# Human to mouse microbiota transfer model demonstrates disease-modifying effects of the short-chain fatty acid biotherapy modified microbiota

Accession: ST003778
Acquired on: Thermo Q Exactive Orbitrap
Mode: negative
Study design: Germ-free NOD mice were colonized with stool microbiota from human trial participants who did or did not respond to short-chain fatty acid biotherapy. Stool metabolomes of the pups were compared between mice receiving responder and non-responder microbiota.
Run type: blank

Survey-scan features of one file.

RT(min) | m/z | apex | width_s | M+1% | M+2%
27.22 | 154.9598 | 9.9e4 | 20 | - | -
27.22 | 146.0359 | 9.0e4 | 16 | - | -
27.22 | 117.0920 | 7.1e4 | 16 | - | -
27.22 | 320.8958 | 6.8e4 | 10 | - | -
27.22 | 176.0465 | 5.9e4 | 11 | - | -
27.22 | 288.0579 | 5.4e4 | 7 | - | -
27.22 | 128.0465 | 5.4e4 | 7 | - | -
27.22 | 228.0884 | 4.4e4 | 8 | - | -
27.22 | 170.0823 | 4.0e4 | 18 | - | -
27.23 | 151.0512 | 1.5e5 | 14 | - | -
27.23 | 125.0720 | 1.5e5 | 14 | - | -
27.23 | 178.0621 | 1.2e5 | 10 | - | -
27.23 | 137.0468 | 1.2e5 | 13 | - | -
27.23 | 90.0097 | 1.0e5 | 7 | - | -
27.23 | 191.0573 | 9.2e4 | 18 | - | -
27.23 | 165.0416 | 9.0e4 | 11 | - | -
27.23 | 153.0669 | 8.5e4 | 16 | - | -
27.23 | 309.1223 | 7.8e4 | 6 | - | -
27.23 | 123.0313 | 7.0e4 | 14 | - | -
27.23 | 203.0573 | 6.7e4 | 7 | - | -
27.23 | 178.8150 | 6.4e4 | 9 | - | -
27.23 | 144.0665 | 5.2e4 | 13 | - | -
27.23 | 176.0827 | 4.8e4 | 7 | - | -
27.23 | 709.4831 | 4.8e4 | 6 | - | -
27.25 | 298.9136 | 1.5e5 | 12 | - | -
27.25 | 157.0869 | 1.3e5 | 42 | - | -
27.25 | 104.0254 | 1.0e5 | 10 | - | -
27.25 | 119.0499 | 6.7e4 | 14 | - | -
27.26 | 134.8653 | 9.6e4 | 23 | - | -
27.26 | 483.3195 | 6.2e4 | 6 | - | -
27.26 | 143.9156 | 6.1e4 | 9 | - | -
27.26 | 105.0000 | 5.6e4 | 8 | - | -
27.26 | 243.1966 | 5.6e4 | 11 | - | -
27.26 | 160.0622 | 5.3e4 | 15 | - | -
27.26 | 176.8172 | 5.2e4 | 7 | - | -
27.26 | 188.0576 | 5.0e4 | 14 | - | -
27.28 | 101.0607 | 1.5e5 | 41 | - | -
27.28 | 127.0876 | 1.4e5 | 13 | - | -
27.28 | 189.0781 | 1.3e5 | 12 | - | -
27.28 | 177.0781 | 1.3e5 | 13 | - | -
27.28 | 193.0728 | 1.1e5 | 22 | - | -
27.28 | 160.0516 | 1.0e5 | 13 | - | -
27.28 | 187.0622 | 1.0e5 | 19 | - | -
27.28 | 94.9688 | 8.6e4 | 22 | - | -
27.28 | 117.0556 | 7.8e4 | 20 | - | -
27.28 | 286.2146 | 7.7e4 | 8 | - | -
27.28 | 164.0830 | 7.1e4 | 19 | - | -
27.28 | 174.0670 | 6.5e4 | 6 | - | -
27.28 | 123.9463 | 5.7e4 | 10 | - | -
27.28 | 178.0982 | 3.6e4 | 11 | - | -
27.28 | 138.9415 | 3.5e4 | 6 | - | -
27.30 | 173.0464 | 6.8e4 | 16 | - | -
27.30 | 624.5176 | 5.7e4 | 6 | - | -
27.30 | 153.0920 | 4.8e4 | 6 | - | -
27.30 | 185.0828 | 4.6e4 | 8 | - | -
27.30 | 196.8531 | 4.5e4 | 8 | - | -
27.30 | 99.0563 | 4.1e4 | 12 | - | -
27.31 | 155.1076 | 1.2e5 | 6 | - | -
27.31 | 202.0732 | 9.7e4 | 13 | - | -
27.31 | 135.0563 | 9.2e4 | 13 | - | -
27.31 | 213.7838 | 7.5e4 | 17 | - | -
27.31 | 168.0778 | 7.0e4 | 14 | - | -
27.31 | 194.8555 | 6.5e4 | 7 | - | -
27.31 | 298.1900 | 6.2e4 | 8 | - | -
27.31 | 100.9819 | 6.0e4 | 10 | - | -
27.31 | 179.0345 | 4.7e4 | 6 | - | -
27.33 | 91.0400 | 1.1e5 | 49 | - | -
27.33 | 141.0193 | 7.2e4 | 35 | - | -
27.33 | 146.0723 | 6.1e4 | 6 | - | -
27.34 | 538.2902 | 7.7e4 | 14 | - | -
27.34 | 176.9359 | 5.2e4 | 10 | - | -
27.36 | 135.0451 | 9.4e4 | 20 | - | -
27.36 | 117.9287 | 5.6e4 | 10 | - | -
27.37 | 385.2344 | 8.6e4 | 13 | - | -
27.37 | 213.9639 | 8.2e4 | 8 | - | -
27.37 | 247.1533 | 7.4e4 | 6 | - | -
27.37 | 106.0372 | 6.1e4 | 9 | - | -
27.37 | 260.1294 | 5.1e4 | 6 | - | -
27.39 | 209.1547 | 1.3e5 | 23 | - | -
27.39 | 534.2558 | 1.1e5 | 25 | - | -
27.39 | 220.9363 | 9.9e4 | 23 | - | -
27.39 | 152.0716 | 8.9e4 | 26 | - | -
27.39 | 341.2812 | 7.8e4 | 12 | - | -
27.40 | 167.8366 | 1.3e5 | 13 | - | -
27.40 | 87.0450 | 1.2e5 | 25 | - | -
27.40 | 211.1342 | 4.9e4 | 14 | - | -
27.42 | 171.8315 | 9.4e4 | 12 | - | -
27.42 | 497.3336 | 8.6e4 | 15 | - | -
27.42 | 204.9132 | 7.8e4 | 8 | - | -
27.43 | 532.2580 | 1.6e5 | 17 | - | -
27.43 | 254.5100 | 9.1e4 | 18 | - | -
27.43 | 290.0293 | 7.7e4 | 13 | - | -
27.43 | 164.0353 | 7.4e4 | 32 | - | -
27.45 | 225.1520 | 1.5e5 | 22 | - | -
27.45 | 227.1662 | 1.5e5 | 20 | - | -
27.45 | 89.0243 | 1.5e5 | 29 | - | -
27.45 | 120.9722 | 1.4e5 | 37 | - | -
27.45 | 170.1185 | 1.1e5 | 24 | - | -
27.45 | 391.2962 | 1.1e5 | 23 | - | -
27.45 | 132.8678 | 9.1e4 | 27 | - | -
27.45 | 210.0795 | 8.6e4 | 17 | - | -
27.45 | 184.0616 | 7.6e4 | 44 | - | -
27.45 | 194.0822 | 7.2e4 | 9 | - | -
27.45 | 225.1245 | 6.9e4 | 18 | - | -
27.46 | 185.1056 | 1.3e5 | 23 | - | -
27.46 | 150.0018 | 1.3e5 | 16 | - | -
27.46 | 496.3278 | 1.3e5 | 12 | - | -
27.46 | 223.1339 | 1.3e5 | 18 | - | -
27.46 | 355.1876 | 1.3e5 | 14 | - | -
27.46 | 308.0027 | 1.2e5 | 14 | - | -
27.46 | 138.9704 | 1.1e5 | 24 | - | -
27.46 | 290.1760 | 7.7e4 | 12 | - | -
27.48 | 206.1546 | 1.3e5 | 24 | - | -
27.48 | 266.1512 | 1.2e5 | 36 | - | -
27.48 | 427.0693 | 9.6e4 | 9 | - | -
27.48 | 222.0772 | 9.4e4 | 6 | - | -
27.48 | 210.1498 | 8.7e4 | 13 | - | -
27.48 | 154.0510 | 5.5e4 | 6 | - | -
27.50 | 212.0751 | 1.2e5 | 22 | - | -
27.50 | 738.5121 | 1.2e5 | 16 | - | -
27.50 | 213.1608 | 1.1e5 | 17 | - | -
27.50 | 250.9931 | 9.7e4 | 21 | - | -
27.50 | 301.2388 | 9.7e4 | 14 | - | -
27.50 | 255.1969 | 9.5e4 | 7 | - | -
27.50 | 225.1841 | 9.4e4 | 24 | - | -
27.50 | 287.1615 | 9.2e4 | 9 | - | -
27.50 | 118.9419 | 8.5e4 | 34 | - | -
27.50 | 119.0348 | 5.1e4 | 5 | - | -
27.51 | 488.8765 | 1.3e5 | 27 | - | -
27.51 | 128.0716 | 1.3e5 | 13 | - | -
27.51 | 271.1662 | 1.2e5 | 14 | - | -
27.51 | 253.1443 | 1.2e5 | 20 | - | -
27.51 | 187.9928 | 1.0e5 | 11 | - | -
27.51 | 397.2258 | 8.0e4 | 15 | - | -
27.51 | 100.9886 | 7.0e4 | 8 | - | -
27.53 | 230.9859 | 1.2e5 | 15 | - | -
27.54 | 492.8708 | 1.5e5 | 20 | - | -
27.54 | 508.0294 | 1.4e5 | 14 | - | -
27.54 | 289.1596 | 1.1e5 | 5 | - | -
27.56 | 159.9760 | 1.6e5 | 12 | - | -
27.56 | 568.9573 | 1.4e5 | 13 | - | -
27.56 | 454.3368 | 1.2e5 | 14 | - | -
27.56 | 235.1331 | 1.2e5 | 25 | - | -
27.56 | 265.1193 | 1.2e5 | 17 | - | -
27.56 | 529.0088 | 1.1e5 | 24 | - | -
27.56 | 155.1075 | 1.0e5 | 7 | - | -
27.56 | 143.0712 | 9.7e4 | 23 | - | -
27.56 | 718.4856 | 9.0e4 | 20 | - | -
27.56 | 100.9820 | 8.5e4 | 36 | - | -
27.56 | 213.9641 | 7.5e4 | 18 | - | -
27.57 | 965.6625 | 1.3e5 | 22 | - | -
27.57 | 238.1085 | 1.0e5 | 26 | - | -
27.57 | 127.0764 | 8.5e4 | 20 | - | -
27.57 | 283.9755 | 8.3e4 | 11 | - | -
27.57 | 249.1496 | 7.9e4 | 6 | - | -
27.57 | 178.0873 | 7.9e4 | 24 | - | -
27.57 | 92.0652 | 7.8e4 | 20 | - | -
27.59 | 188.9812 | 1.5e5 | 18 | - | -
27.59 | 339.2001 | 1.4e5 | 20 | - | -
27.59 | 223.1814 | 1.1e5 | 11 | - | -
27.59 | 496.3029 | 1.1e5 | 35 | - | -
27.59 | 122.0247 | 7.8e4 | 24 | - | -
27.60 | 213.0557 | 1.6e5 | 20 | - | -
27.60 | 162.9028 | 1.2e5 | 31 | - | -
27.60 | 242.2208 | 1.1e5 | 24 | - | -
27.60 | 153.0376 | 1.1e5 | 17 | - | -
27.60 | 194.0819 | 8.9e4 | 10 | - | -
27.62 | 700.4807 | 1.4e5 | 44 | - | -
27.62 | 232.0436 | 9.8e4 | 18 | - | -
27.63 | 513.2881 | 1.0e5 | 5 | - | -
27.63 | 128.0717 | 9.1e4 | 13 | - | -
27.63 | 257.0349 | 6.4e4 | 10 | - | -
27.63 | 165.0555 | 5.4e4 | 7 | - | -
27.65 | 225.1488 | 1.2e5 | 29 | - | -
27.65 | 238.1279 | 1.0e5 | 35 | - | -
27.65 | 243.1969 | 5.4e4 | 8 | - | -
27.66 | 397.2261 | 8.5e4 | 16 | - | -
27.66 | 966.6654 | 8.5e4 | 7 | - | -
27.66 | 482.3304 | 6.9e4 | 8 | - | -
27.68 | 325.1843 | 1.6e5 | 23 | - | -
27.68 | 300.2625 | 8.2e4 | 6 | - | -
27.68 | 256.2505 | 7.8e4 | 16 | - | -
27.68 | 166.9836 | 6.5e4 | 9 | - | -
27.68 | 118.0089 | 5.6e4 | 10 | - | -
27.69 | 495.2918 | 1.4e5 | 57 | - | -
27.69 | 557.2922 | 9.6e4 | 27 | - | -
27.69 | 255.2694 | 8.9e4 | 10 | - | -
27.69 | 182.0094 | 4.9e4 | 18 | - | -
27.71 | 371.2185 | 1.4e5 | 45 | - | -
27.71 | 135.0451 | 8.9e4 | 16 | - | -
27.71 | 112.0402 | 7.1e4 | 18 | - | -
27.71 | 301.2386 | 5.5e4 | 15 | - | -
27.76 | 152.0717 | 5.6e4 | 12 | - | -
27.76 | 165.0191 | 5.6e4 | 43 | - | -
27.76 | 222.0770 | 4.7e4 | 7 | - | -
27.77 | 127.0513 | 6.5e4 | 9 | - | -
27.77 | 127.0763 | 4.3e4 | 5 | - | -
27.79 | 148.0517 | 1.4e5 | 4 | - | -
27.79 | 120.0566 | 1.2e5 | 8 | - | -
27.79 | 150.0673 | 1.0e5 | 8 | - | -
